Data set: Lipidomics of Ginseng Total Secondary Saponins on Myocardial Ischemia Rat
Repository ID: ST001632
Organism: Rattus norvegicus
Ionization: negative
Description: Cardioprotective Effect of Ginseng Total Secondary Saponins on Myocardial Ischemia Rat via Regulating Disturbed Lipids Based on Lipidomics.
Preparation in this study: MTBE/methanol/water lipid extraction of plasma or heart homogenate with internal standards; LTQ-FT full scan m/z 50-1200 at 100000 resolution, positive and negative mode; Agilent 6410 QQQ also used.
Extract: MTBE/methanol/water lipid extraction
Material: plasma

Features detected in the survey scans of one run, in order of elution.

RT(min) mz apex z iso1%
12.71 830.171 2.7e3 - -
12.71 830.214 2.7e3 - -
12.71 830.971 2.6e3 2 123
12.71 830.987 2.4e3 2 163
12.71 830.098 2.3e3 - -
12.71 856.267 2.1e3 - -
12.71 830.946 1.7e3 - -
12.72 828.579 6.0e3 - -
12.72 830.296 3.8e3 2 145
12.72 724.530 3.6e3 - -
12.72 831.776 3.2e3 - -
12.72 829.781 1.7e3 3 141
12.72 829.980 1.7e3 - -
12.74 948.596 5.6e3 - -
12.74 440.304 3.8e3 - -
12.74 788.545 3.1e3 - -
12.74 889.554 2.4e3 - -
12.76 856.473 2.0e3 - -
12.76 856.457 1.3e3 - -
12.77 434.304 5.5e3 - -
12.77 857.579 3.5e3 - -
12.79 936.596 6.1e3 1 61
12.79 428.310 5.0e3 2 40
12.79 874.675 3.8e3 - -
12.79 885.600 3.1e3 - -
12.79 886.581 2.6e3 - -
12.79 855.565 2.0e3 - -
12.79 906.585 1.7e3 - -
12.79 861.552 1.6e3 - -
12.79 857.716 1.4e3 - -
12.79 924.568 1.3e3 - -
12.81 796.587 3.6e3 - -
12.81 915.599 3.4e3 - -
12.81 895.621 2.7e3 - -
12.83 908.601 6.0e3 - -
12.83 780.569 5.2e3 - -
12.83 747.566 4.7e3 1 54
12.83 848.572 4.2e3 - -
12.83 828.566 4.0e3 - -
12.83 939.644 3.3e3 - -
